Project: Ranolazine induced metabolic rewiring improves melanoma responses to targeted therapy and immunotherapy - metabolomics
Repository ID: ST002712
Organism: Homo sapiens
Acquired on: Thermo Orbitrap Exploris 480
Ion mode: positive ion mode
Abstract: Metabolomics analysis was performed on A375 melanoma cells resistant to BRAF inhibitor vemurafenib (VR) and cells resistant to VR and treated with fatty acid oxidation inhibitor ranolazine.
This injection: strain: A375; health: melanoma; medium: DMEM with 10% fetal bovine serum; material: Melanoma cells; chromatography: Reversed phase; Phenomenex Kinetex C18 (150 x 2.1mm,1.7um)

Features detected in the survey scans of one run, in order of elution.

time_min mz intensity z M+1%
0.73 664.703 6.9e4 - -
0.73 261.131 4.0e5 - -
0.73 462.807 3.6e5 - -
0.73 498.783 2.1e5 - -
0.73 440.824 1.9e5 - -
0.73 524.807 1.5e5 - -
0.73 662.706 1.3e5 - -
0.73 88.039 1.1e5 - -
0.73 640.724 1.1e5 - -
0.73 306.871 9.4e4 - -
0.73 210.134 7.3e4 - -
0.73 169.134 6.3e4 - -
0.74 404.848 7.5e5 - -
0.74 278.881 4.7e5 - -
0.74 502.825 4.3e5 - -
0.74 398.840 2.0e5 - -
0.74 300.863 1.9e5 - -
0.74 560.783 1.6e5 - -
0.74 290.803 1.0e5 - -
0.74 268.821 9.4e4 - -
0.74 644.766 9.1e4 - -
0.74 622.784 2.4e5 - -
0.74 230.964 1.6e5 - -
0.74 290.001 1.3e5 - -
0.74 330.821 9.4e4 - -
0.74 742.742 8.0e4 - -
0.74 720.761 7.1e4 - -
0.74 409.960 5.6e4 - -
0.75 240.925 9.0e5 - -
0.75 480.843 3.3e5 - -
0.75 360.884 3.2e5 - -
0.75 84.044 2.8e5 - -
0.75 600.802 2.1e5 - -
0.75 269.248 1.2e5 - -
0.75 593.158 8.1e4 1 57
0.75 137.065 5.9e4 - -
0.75 698.779 5.5e4 - -
0.75 299.014 5.3e4 - -
0.75 170.154 4.6e4 - -
0.75 162.076 4.5e4 - -
0.75 208.982 2.6e5 - -
0.75 458.861 1.9e5 - -
0.75 152.057 1.0e5 - -
0.75 332.069 9.1e4 - -
0.75 578.820 8.6e4 - -
0.75 392.821 8.4e4 - -
0.75 134.027 6.9e4 - -
0.75 170.042 6.1e4 - -
0.75 186.185 5.6e4 - -
0.75 676.797 5.5e4 - -
0.75 283.019 4.7e4 - -
0.75 212.043 1.6e5 - -
0.75 258.110 1.6e5 - -
0.75 272.862 8.4e4 - -
0.75 556.838 7.3e4 - -
0.75 171.102 6.0e4 - -
0.75 252.109 5.9e4 - -
0.75 309.089 5.6e4 - -
0.75 267.059 5.1e4 - -
0.75 121.966 4.9e4 - -
0.75 654.815 4.7e4 - -
0.75 131.010 4.7e4 - -
0.76 338.902 2.0e5 - -
0.76 187.133 1.3e5 - -
0.76 195.123 1.3e5 - -
0.76 115.050 7.2e4 - -
0.76 275.053 7.2e4 - -
0.76 189.123 6.6e4 - -
0.76 142.086 6.3e4 - -
0.76 512.780 4.8e4 - -
0.76 222.112 4.6e4 - -
0.76 69.045 4.6e4 - -
0.76 227.128 4.4e4 - -
0.76 144.982 6.8e5 1 5
0.76 448.291 3.0e5 1 26
0.76 100.989 2.4e5 - -
0.76 157.026 1.5e5 - -
0.76 245.077 1.3e5 - -
0.76 348.857 1.2e5 - -
0.76 436.879 1.0e5 - -
0.76 187.126 9.9e4 - -
0.76 275.935 9.8e4 - -
0.76 116.995 9.4e4 - -
0.76 164.084 8.7e4 - -
0.76 346.047 7.6e4 - -
0.76 313.889 7.2e4 - -
0.76 259.021 7.0e4 - -
0.76 247.092 6.8e4 - -
0.76 569.991 5.5e4 - -
0.76 403.219 4.8e4 - -
0.77 178.099 6.6e5 - -
0.77 187.000 4.9e5 - -
0.77 140.011 3.9e5 - -
0.77 291.907 3.1e5 - -
0.77 229.907 2.8e5 - -
0.77 173.117 1.8e5 - -
0.77 370.839 1.7e5 - -
0.77 338.065 1.6e5 - -
0.77 145.026 1.3e5 - -
0.77 271.092 1.2e5 - -
0.77 168.990 7.8e4 - -
0.77 140.995 6.0e4 - -
0.77 218.139 5.3e4 - -
0.77 403.249 5.1e4 - -
0.77 123.044 5.1e4 - -
0.77 220.118 6.0e5 1 10
0.77 100.076 5.7e5 1 5
0.77 143.082 5.3e5 - -
0.77 166.053 4.9e5 - -
0.77 123.055 3.9e5 - -
0.77 165.055 2.3e5 - -
0.77 175.090 1.7e5 - -
0.77 137.046 1.6e5 - -
0.77 188.035 1.2e5 - -
0.77 239.149 1.1e5 - -
0.77 113.035 8.6e4 - -
0.77 86.060 7.4e4 - -
0.77 180.069 7.3e4 - -
0.77 490.798 6.0e4 - -
0.77 219.134 5.9e4 - -
0.77 354.097 5.9e4 - -
0.77 215.164 4.8e4 - -
0.77 158.045 4.8e4 - -
0.77 159.028 4.7e4 - -
0.78 228.232 4.6e5 - -
0.78 215.016 1.6e5 - -
0.78 176.055 1.4e5 - -
0.78 79.021 1.4e5 - -
0.78 242.248 1.2e5 - -
0.78 231.904 1.1e5 - -
0.78 236.998 8.6e4 - -
0.78 166.107 6.5e4 - -
0.78 198.037 4.6e4 - -
0.78 253.886 4.6e4 - -
0.78 270.279 1.9e5 - -
0.78 251.889 1.4e5 - -
0.78 160.116 1.4e5 - -
0.78 130.123 7.2e4 - -
0.78 170.961 7.1e4 - -
0.78 156.138 4.7e4 - -
0.79 284.295 3.5e5 - -
0.79 131.930 2.8e5 - -
0.79 151.937 4.5e4 - -
0.79 146.165 1.4e5 - -
0.79 222.889 1.3e5 - -
0.79 133.927 8.2e4 - -
0.79 110.520 6.1e4 - -
0.79 138.907 5.3e4 - -
0.79 270.818 4.8e4 - -
0.80 149.940 1.2e5 - -
0.80 206.131 7.7e4 - -
0.80 117.102 1.1e5 - -
0.80 322.077 5.5e4 - -
0.80 342.847 5.3e4 - -
0.80 157.086 4.7e4 - -
0.80 90.008 1.7e5 - -
0.80 110.522 1.3e5 - -
0.80 145.990 7.3e4 - -
0.80 199.990 7.3e4 - -
0.80 242.100 6.7e4 - -
0.80 203.007 6.6e4 - -
0.81 193.930 6.1e5 - -
0.81 234.957 4.9e5 - -
0.81 74.060 4.6e5 - -
0.81 127.979 2.3e5 - -
0.81 177.958 1.9e5 - -
0.81 168.983 1.1e5 - -
0.81 169.006 1.1e5 - -
0.81 126.987 1.0e5 - -
0.81 117.982 8.5e4 - -
0.81 450.019 7.1e4 - -
0.81 106.520 4.7e4 - -
0.81 191.935 4.4e4 - -
0.81 218.984 2.0e5 - -
0.81 211.941 1.7e5 - -
0.81 97.534 7.9e4 - -
0.81 85.076 6.3e4 - -
0.81 138.495 5.1e4 - -
0.81 171.101 5.0e4 - -
0.81 113.017 4.8e4 - -
0.82 362.985 2.4e5 - -
0.82 341.003 1.9e5 - -
0.82 195.968 1.4e5 - -
0.82 134.039 1.4e5 - -
0.82 110.522 1.4e5 - -
0.82 384.967 9.8e4 - -
0.82 405.009 8.0e4 - -
0.82 102.536 5.1e4 - -
0.82 185.115 4.5e4 - -
0.82 105.520 2.1e5 - -
0.82 435.949 5.4e4 - -
0.82 589.045 4.9e4 - -
0.83 99.512 7.4e5 - -
0.83 182.029 2.7e5 - -
0.83 608.089 7.8e4 - -
0.83 89.008 7.5e4 - -
0.83 630.071 6.3e4 - -
0.83 234.430 6.2e4 - -
0.83 238.928 5.7e4 - -
0.83 322.993 2.3e5 - -
0.83 428.037 2.1e5 - -
0.83 236.957 1.4e5 - -
0.83 217.191 7.4e4 - -
0.83 98.014 7.1e4 - -
0.83 119.001 5.9e4 - -
0.83 238.952 5.3e4 - -
0.83 183.988 4.8e4 - -
0.84 224.948 1.1e5 - -
0.84 142.966 5.2e4 - -
0.84 137.988 4.8e4 - -
0.84 172.977 8.8e5 - -
0.84 127.087 1.2e5 - -
0.84 141.066 1.2e5 - -
0.84 170.982 6.1e4 - -
0.84 157.085 4.9e4 - -
0.85 90.507 3.5e5 - -
0.85 307.083 1.8e5 - -
0.85 148.043 1.3e5 - -
0.85 214.003 5.0e4 - -
0.85 171.101 4.8e4 - -
0.87 137.046 5.8e4 - -
0.87 115.087 3.7e5 - -
0.87 176.055 5.1e4 - -
0.87 128.951 4.5e4 - -
0.88 183.988 5.0e4 - -
0.88 186.993 8.7e4 - -
0.89 183.988 4.8e4 - -
0.90 110.522 1.3e5 - -
0.90 190.988 6.0e4 - -
0.90 610.184 5.8e4 - -
0.90 74.531 4.7e4 - -
0.90 86.097 5.2e5 1 5
0.92 74.032 4.5e4 - -
0.92 157.097 1.7e5 - -
0.92 269.107 6.8e4 - -
0.92 157.086 6.3e4 - -
0.94 182.081 6.4e5 1 11
0.94 268.104 5.7e5 - -
0.94 194.115 3.6e5 - -
0.94 165.055 1.2e5 - -
0.94 183.988 6.0e4 - -
0.94 157.085 5.6e4 - -
0.94 185.117 5.1e4 - -
0.95 99.512 7.6e5 - -
0.96 118.050 6.0e4 - -
0.96 111.522 6.2e4 - -
0.97 168.013 1.3e5 - -
0.97 127.039 1.8e5 - -
0.97 97.534 5.9e4 - -
0.97 183.988 5.7e4 - -
0.98 171.102 6.2e4 - -
0.99 157.086 6.6e4 - -
0.99 155.082 6.6e4 - -
0.99 171.101 6.4e4 - -
1.00 132.066 2.6e5 - -
1.00 158.081 5.7e4 - -
1.00 99.512 7.4e5 - -
1.00 284.099 6.6e4 - -
1.00 213.185 6.2e4 - -
1.01 156.066 4.6e4 - -
1.02 403.215 6.3e4 - -
1.02 171.101 5.3e4 - -
1.02 88.023 4.4e4 - -
1.03 283.263 3.4e5 - -
1.03 227.408 9.3e4 - -
1.03 183.988 5.8e4 - -
1.03 113.528 8.2e4 - -
1.04 332.288 6.8e4 - -
1.04 100.014 5.4e4 - -
1.04 110.522 1.7e5 - -
1.04 99.044 1.1e5 - -
1.04 171.102 6.4e4 - -
1.04 123.040 5.0e4 - -
1.04 403.219 4.8e4 - -
1.05 99.512 6.6e5 - -
1.05 186.131 4.5e4 - -
1.05 341.305 4.4e4 - -
1.05 359.316 1.2e5 - -
1.05 96.553 8.1e4 - -
1.05 111.522 5.8e4 - -
1.07 117.066 7.4e4 - -
1.07 239.201 5.6e4 - -
1.07 98.015 5.2e4 - -
1.07 153.998 8.6e4 - -
1.08 99.512 7.1e5 - -
1.08 112.528 4.8e5 - -
1.08 110.522 1.7e5 - -
1.08 117.055 6.2e4 - -
1.08 171.101 5.9e4 - -
1.09 183.988 5.9e4 - -
1.10 203.139 8.8e4 - -
1.10 146.081 5.6e4 - -
1.11 99.512 7.0e5 - -
1.12 110.522 1.6e5 - -
1.12 162.058 8.3e4 - -
1.12 111.039 6.4e4 - -
1.13 72.044 5.7e4 - -
1.13 204.087 4.8e4 - -
1.14 99.512 6.9e5 - -
1.14 90.507 2.7e5 - -
1.14 157.086 6.7e4 - -
1.14 116.524 4.4e4 - -
1.15 253.118 6.5e4 - -
1.15 68.993 2.1e5 - -
1.15 102.536 5.7e4 - -
1.16 111.522 6.2e4 - -
1.16 167.999 6.1e4 - -
1.16 88.023 5.5e4 - -
1.16 84.028 5.4e4 - -
1.16 74.531 4.9e4 - -
1.16 142.962 4.4e4 - -
1.16 445.120 8.6e4 - -
1.16 69.070 6.7e4 - -
1.16 102.553 4.6e4 - -
1.17 299.258 1.1e5 - -
1.17 171.076 1.0e5 - -
1.17 166.084 8.0e4 - -
1.17 129.102 6.8e4 - -
1.17 171.102 6.3e4 - -
1.17 87.044 6.1e4 - -
1.17 83.517 5.1e4 - -
1.18 119.528 5.6e4 - -
1.18 102.034 6.0e5 - -
1.18 94.045 2.6e5 - -
1.18 101.071 6.5e4 - -
1.18 95.044 4.9e4 - -
1.19 82.537 6.3e5 - -
1.19 90.507 3.2e5 - -
1.19 90.005 6.9e4 - -
1.19 97.991 4.4e4 - -
1.20 85.065 5.6e4 - -
1.20 83.039 4.5e4 - -
1.20 74.032 4.4e4 - -
1.21 110.522 1.6e5 - -
1.21 157.086 5.9e4 - -
1.22 255.232 2.6e5 - -
1.22 131.082 8.5e4 - -
1.22 179.103 7.2e4 - -
1.22 91.054 4.6e4 - -
1.23 157.086 6.8e4 - -
1.24 99.512 6.6e5 - -
1.24 227.408 9.5e4 - -
1.24 122.068 6.9e4 - -
1.25 97.515 3.5e5 - -
1.25 259.154 9.4e4 - -
1.25 129.018 4.6e4 - -
1.25 111.522 6.5e4 - -
1.25 269.284 6.0e4 - -
1.25 79.018 5.1e5 - -
1.25 253.216 9.3e4 - -
1.25 154.967 8.5e4 - -
1.26 127.075 1.1e5 - -
1.26 171.101 7.0e4 - -
1.26 104.542 2.5e5 - -
1.26 171.993 1.3e5 - -
1.26 113.029 6.2e4 - -
1.27 167.013 1.5e5 - -
1.27 185.117 5.4e4 - -
1.27 142.962 4.6e4 - -
1.28 85.029 4.6e4 - -
1.29 145.035 1.1e5 - -
1.29 236.939 5.8e4 - -
1.29 221.154 4.9e4 - -
1.29 110.522 1.5e5 - -
1.29 171.101 6.6e4 - -
1.29 157.086 5.4e4 - -
1.30 99.512 6.7e5 - -
1.30 101.096 1.3e5 - -
1.30 284.266 7.5e4 - -
1.30 227.164 4.4e4 - -
1.31 119.086 7.6e5 - -
1.31 331.284 2.9e5 - -
1.31 171.101 5.3e4 - -
1.32 99.014 3.9e5 - -
1.32 131.974 1.8e5 - -
1.32 227.410 9.0e4 - -
1.32 143.997 7.3e4 - -
1.32 250.612 4.9e4 - -
1.32 73.065 8.0e4 - -
1.32 113.030 5.9e4 - -
1.32 111.521 4.6e4 - -
1.33 227.201 7.4e4 - -
1.33 157.086 5.6e4 - -
1.34 403.250 5.8e4 - -
1.34 227.411 6.1e4 - -
1.34 70.013 6.8e5 - -
1.34 120.089 9.2e4 - -
1.34 298.086 5.9e4 - -
1.35 88.023 5.6e4 - -
1.35 150.014 8.7e4 - -
1.35 171.101 6.1e4 - -
1.35 111.521 5.3e4 - -
1.36 82.022 1.0e5 - -
1.36 114.972 6.8e4 - -
1.37 313.274 1.2e5 - -
1.37 281.051 9.2e4 - -
1.37 99.512 6.9e5 - -
1.38 121.065 6.6e5 - -
1.38 110.522 1.4e5 - -
1.38 297.082 9.6e5 - -
